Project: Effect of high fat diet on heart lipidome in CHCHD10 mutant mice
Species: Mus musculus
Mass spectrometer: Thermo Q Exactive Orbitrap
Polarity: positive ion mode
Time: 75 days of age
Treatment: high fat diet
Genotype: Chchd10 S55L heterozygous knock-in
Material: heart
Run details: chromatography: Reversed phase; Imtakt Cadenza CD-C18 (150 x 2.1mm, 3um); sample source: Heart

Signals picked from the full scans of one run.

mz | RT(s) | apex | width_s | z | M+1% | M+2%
329.0253 | 119 | 2.1e6 | 7 | 1 | 16 | -
398.0326 | 119 | 2.1e6 | 6 | - | - | -
414.0064 | 119 | 2.0e6 | 6 | 1 | 6 | 17
451.9623 | 119 | 1.9e6 | 7 | 1 | 14 | 24
322.0543 | 119 | 1.9e6 | 7 | 1 | 7 | -
422.1387 | 119 | 1.8e6 | 7 | 1 | 17 | -
454.0398 | 119 | 1.7e6 | 6 | 1 | 9 | -
442.0431 | 119 | 1.7e6 | 6 | - | - | -
523.0481 | 119 | 1.4e6 | 5 | - | - | -
458.0170 | 119 | 1.4e6 | 7 | - | - | -
457.9704 | 119 | 1.2e6 | 6 | - | - | -
310.9738 | 119 | 1.1e6 | 7 | - | - | -
282.0482 | 119 | 9.3e5 | 9 | - | - | -
470.0140 | 119 | 9.1e5 | 6 | - | - | -
561.0030 | 119 | 8.1e5 | 5 | - | - | -
636.9143 | 119 | 7.9e5 | 6 | - | - | -
326.9478 | 119 | 7.9e5 | 6 | - | - | -
404.0873 | 119 | 7.4e5 | 5 | - | - | -
438.0660 | 119 | 7.4e5 | 7 | 1 | 44 | -
420.0144 | 119 | 7.3e5 | 6 | - | - | -
541.0177 | 119 | 7.1e5 | 6 | - | - | -
332.0957 | 119 | 7.0e5 | 7 | - | - | -
258.0638 | 119 | 6.6e5 | 10 | - | - | -
420.0610 | 119 | 6.3e5 | 5 | - | - | -
576.9770 | 119 | 6.1e5 | 6 | - | - | -
501.0658 | 119 | 6.1e5 | 6 | - | - | -
415.1564 | 119 | 5.8e5 | 7 | - | - | -
389.1789 | 119 | 5.8e5 | 8 | - | - | -
475.9412 | 119 | 5.5e5 | 5 | - | - | -
682.0862 | 119 | 5.5e5 | 5 | - | - | -
306.0805 | 119 | 5.4e5 | 6 | - | - | -
426.1162 | 119 | 5.3e5 | 5 | - | - | -
306.1881 | 119 | 5.1e5 | 15 | - | - | -
545.0761 | 119 | 5.1e5 | 7 | - | - | -
666.1132 | 119 | 5.0e5 | 5 | - | - | -
264.1427 | 119 | 4.3e5 | 7 | - | - | -
288.9919 | 119 | 4.3e5 | 6 | - | - | -
295.0000 | 119 | 4.2e5 | 7 | - | - | -
567.0576 | 119 | 4.2e5 | 5 | - | - | -
730.0280 | 119 | 4.1e5 | 5 | - | - | -
376.0503 | 119 | 3.9e5 | 6 | - | - | -
701.9907 | 119 | 3.9e5 | 7 | - | - | -
507.9699 | 119 | 3.7e5 | 5 | - | - | -
273.0177 | 119 | 3.6e5 | 5 | - | - | -
335.0003 | 119 | 3.6e5 | 7 | - | - | -
811.0309 | 119 | 3.4e5 | 3 | - | - | -
295.0467 | 119 | 3.4e5 | 7 | - | - | -
491.9158 | 119 | 3.4e5 | 6 | - | - | -
266.0743 | 119 | 3.3e5 | 7 | - | - | -
723.9725 | 119 | 3.2e5 | 8 | - | - | -
460.0943 | 119 | 3.1e5 | 5 | - | - | -
305.9183 | 119 | 3.1e5 | 7 | - | - | -
746.0016 | 119 | 3.1e5 | 3 | - | - | -
253.0321 | 119 | 3.0e5 | 3 | - | - | -
767.9828 | 119 | 3.0e5 | 7 | - | - | -
690.8439 | 119 | 2.9e5 | 5 | - | - | -
496.9462 | 119 | 2.9e5 | 5 | - | - | -
460.0142 | 119 | 2.9e5 | 5 | - | - | -
595.0283 | 119 | 2.8e5 | 3 | - | - | -
400.1569 | 120 | 4.2e6 | 8 | 1 | 16 | -
575.1239 | 120 | 3.9e6 | 9 | 1 | 24 | 11
276.1801 | 120 | 2.7e6 | 9 | 1 | 16 | -
251.0361 | 120 | 1.5e6 | 6 | - | - | -
438.1127 | 120 | 1.3e6 | 7 | - | - | -
559.1501 | 120 | 1.1e6 | 7 | 1 | 25 | -
284.0985 | 120 | 1.0e6 | 8 | - | - | -
537.1682 | 120 | 1.0e6 | 7 | 1 | 28 | -
507.1203 | 120 | 5.8e5 | 6 | - | - | -
315.1422 | 120 | 4.9e5 | 9 | - | - | -
313.0515 | 120 | 4.2e5 | 10 | - | - | -
629.3131 | 120 | 4.0e5 | 7 | - | - | -
250.1587 | 120 | 4.0e5 | 7 | - | - | -
346.2331 | 120 | 3.1e5 | 7 | - | - | -
644.1309 | 120 | 3.1e5 | 7 | - | - | -
551.1304 | 120 | 2.8e5 | 5 | - | - | -
541.2614 | 122 | 9.9e5 | 7 | 1 | 18 | -
520.3321 | 122 | 7.2e5 | 8 | 1 | 30 | -
554.2543 | 122 | 6.3e5 | 7 | 1 | 16 | -
585.2878 | 122 | 6.1e5 | 7 | - | - | -
608.3844 | 122 | 3.9e5 | 7 | - | - | -
599.5472 | 122 | 3.7e5 | 12 | 1 | 38 | -
310.1756 | 122 | 3.1e5 | 8 | - | - | -
641.3129 | 122 | 2.8e5 | 7 | - | - | -
476.3060 | 123 | 1.3e6 | 7 | 1 | 25 | -
453.2090 | 123 | 1.3e6 | 8 | 1 | 20 | -
268.1035 | 123 | 1.2e6 | 8 | 1 | 16 | -
497.2352 | 123 | 1.2e6 | 7 | 1 | 24 | -
480.2772 | 123 | 1.0e6 | 10 | 1 | 26 | -
564.3583 | 123 | 5.3e5 | 8 | 1 | 51 | -
300.2774 | 123 | 4.6e5 | 13 | 2 | 47 | -
365.1567 | 124 | 1.9e6 | 8 | 1 | 18 | -
409.1828 | 124 | 1.7e6 | 7 | 1 | 21 | -
443.0818 | 124 | 1.5e6 | 8 | 1 | 13 | 8
388.2534 | 124 | 1.5e6 | 8 | 1 | 17 | -
344.2274 | 124 | 1.4e6 | 7 | 1 | 13 | -
432.2801 | 124 | 1.3e6 | 8 | - | - | -
302.1957 | 124 | 7.7e5 | 8 | 1 | 25 | 4
371.2271 | 124 | 3.9e5 | 7 | - | - | -
321.1305 | 125 | 1.0e6 | 7 | 1 | 20 | -
300.2012 | 125 | 6.5e5 | 7 | 1 | 14 | -
277.1043 | 125 | 6.3e5 | 8 | - | - | -
498.2879 | 125 | 3.9e5 | 8 | - | - | -
283.1746 | 125 | 3.7e5 | 7 | - | - | -
260.1853 | 125 | 3.0e5 | 8 | - | - | -
304.2114 | 126 | 3.6e6 | 9 | 1 | 17 | -
298.0964 | 127 | 8.0e5 | 7 | 1 | 12 | -
361.1388 | 127 | 2.8e5 | 9 | - | - | -
317.0927 | 130 | 8.6e5 | 8 | 1 | 13 | 10
359.1031 | 131 | 1.7e6 | 8 | 1 | 14 | 10
646.3999 | 131 | 3.9e5 | 8 | 1 | 29 | -
558.3477 | 132 | 6.3e5 | 7 | 1 | 27 | 4
602.3738 | 132 | 5.2e5 | 8 | 1 | 28 | -
310.2006 | 133 | 7.4e5 | 8 | 1 | 21 | -
514.3217 | 133 | 5.9e5 | 7 | 1 | 24 | -
286.2008 | 133 | 3.0e5 | 8 | 1 | 13 | -
533.3250 | 135 | 9.0e5 | 8 | 1 | 30 | -
462.2667 | 135 | 5.6e5 | 8 | 1 | 30 | -
470.2955 | 135 | 4.3e5 | 7 | 1 | 27 | -
516.2986 | 135 | 2.9e5 | 8 | 1 | 24 | -
615.4027 | 137 | 3.8e5 | 7 | 1 | 27 | -
1047.9687 | 139 | 5.5e5 | 6 | - | - | -
916.2519 | 139 | 5.1e5 | 5 | 1 | 19 | -
916.0014 | 139 | 4.5e5 | 7 | 2 | 68 | -
1048.1690 | 139 | 4.0e5 | 6 | - | - | -
1048.3698 | 139 | 3.2e5 | 7 | - | - | -
1047.5674 | 139 | 3.1e5 | 5 | 1 | 43 | -
332.2426 | 140 | 2.2e6 | 10 | 1 | 20 | 3
944.2727 | 140 | 3.9e5 | 7 | 2 | 78 | -
1047.7681 | 140 | 3.7e5 | 6 | - | - | -
358.2585 | 153 | 1.0e6 | 11 | 1 | 21 | -
314.2322 | 154 | 3.1e5 | 12 | 1 | 21 | -
399.1441 | 155 | 6.4e5 | 65 | 1 | 10 | -
384.2741 | 166 | 8.7e5 | 10 | 1 | 24 | 3
360.2741 | 167 | 3.3e6 | 10 | 1 | 22 | 3
368.2795 | 177 | 4.7e5 | 10 | 1 | 24 | -
583.2543 | 192 | 8.7e5 | 11 | 1 | 40 | 8
386.2894 | 193 | 3.9e6 | 11 | 1 | 26 | -
342.2632 | 193 | 5.8e5 | 7 | - | - | -
416.2575 | 193 | 5.6e5 | 8 | - | - | -
491.3943 | 194 | 3.9e5 | 11 | - | - | -
419.3005 | 196 | 4.6e5 | 10 | - | - | -
768.5358 | 197 | 2.6e6 | 6 | 1 | 61 | 10
751.5093 | 197 | 1.4e6 | 6 | - | - | -
414.2142 | 197 | 1.1e6 | 10 | - | - | -
394.2682 | 197 | 1.1e6 | 8 | 1 | 30 | -
329.0042 | 197 | 6.6e5 | 10 | - | - | -
435.3320 | 197 | 6.6e5 | 6 | - | - | -
505.4101 | 197 | 6.1e5 | 6 | - | - | -
789.4652 | 197 | 6.0e5 | 5 | - | - | -
398.2403 | 197 | 5.9e5 | 8 | - | - | -
434.3114 | 197 | 4.8e5 | 4 | - | - | -
327.0072 | 198 | 6.9e5 | 11 | - | - | -
372.3185 | 199 | 6.1e5 | 157 | - | - | -
382.2943 | 199 | 3.7e5 | 6 | - | - | -
852.6299 | 199 | 3.5e5 | 8 | - | - | -
412.3048 | 204 | 2.6e6 | 12 | 1 | 24 | -
426.3199 | 205 | 4.6e5 | 6 | 1 | 14 | -
355.2623 | 205 | 3.3e5 | 8 | - | - | -
453.1664 | 206 | 5.0e6 | 10 | 1 | 26 | 6
459.2479 | 206 | 1.2e6 | 10 | 1 | 39 | 8
516.3310 | 206 | 9.4e5 | 10 | 1 | 41 | -
570.3163 | 206 | 9.1e5 | 10 | 1 | 43 | -
281.1377 | 206 | 7.5e5 | 10 | 1 | 15 | -
437.1923 | 206 | 6.1e5 | 10 | 1 | 31 | -
397.2002 | 206 | 4.0e5 | 8 | 1 | 32 | -
502.3152 | 207 | 1.4e6 | 10 | 1 | 41 | 9
546.2799 | 207 | 1.2e6 | 8 | 1 | 35 | -
488.2996 | 207 | 1.0e6 | 10 | 1 | 34 | -
344.2788 | 207 | 9.2e5 | 10 | 1 | 24 | -
474.2838 | 207 | 6.2e5 | 10 | 1 | 32 | -
473.2637 | 207 | 5.6e5 | 11 | 1 | 28 | -
583.2541 | 211 | 3.0e6 | 11 | 1 | 42 | 8
343.2949 | 214 | 4.9e5 | 10 | 1 | 25 | -
302.2142 | 216 | 4.4e5 | 9 | 1 | 19 | 8
288.2528 | 220 | 2.6e6 | 10 | 1 | 18 | 2
388.3050 | 221 | 3.9e6 | 13 | 1 | 23 | 3
358.2007 | 223 | 5.0e5 | 9 | 1 | 23 | -
432.2504 | 225 | 1.3e6 | 9 | 1 | 21 | 3
425.1482 | 225 | 8.4e5 | 9 | 1 | 24 | 6
409.1743 | 225 | 3.3e5 | 9 | 1 | 27 | -
488.3136 | 225 | 3.2e5 | 9 | 1 | 30 | -
379.1300 | 225 | 3.0e5 | 9 | 1 | 24 | 4
387.1925 | 226 | 2.9e6 | 9 | 1 | 22 | 3
370.2947 | 234 | 1.1e6 | 10 | 1 | 21 | 2
368.2791 | 243 | 3.8e5 | 11 | 1 | 25 | -
414.3209 | 248 | 3.0e6 | 15 | 1 | 27 | 4
392.2539 | 248 | 1.1e6 | 9 | 1 | 22 | 3
493.3745 | 248 | 7.5e5 | 9 | 1 | 30 | 6
396.3104 | 249 | 6.7e5 | 9 | 1 | 29 | -
583.2547 | 255 | 8.8e5 | 9 | 1 | 40 | 7
570.2822 | 258 | 1.8e6 | 10 | 1 | 32 | 7
478.3212 | 259 | 1.6e6 | 10 | 1 | 35 | 7
370.2947 | 263 | 1.0e6 | 10 | 1 | 23 | 2
542.3234 | 264 | 7.7e5 | 10 | 1 | 31 | 6
642.4779 | 264 | 2.8e5 | 8 | 1 | 32 | -
440.3363 | 265 | 3.7e6 | 13 | 1 | 28 | 3
464.3363 | 265 | 1.1e6 | 10 | 1 | 31 | 4
621.3024 | 266 | 6.4e6 | 8 | 1 | 32 | 7
643.2842 | 266 | 3.1e6 | 8 | 1 | 33 | 8
603.2919 | 266 | 2.4e6 | 8 | 1 | 33 | 7
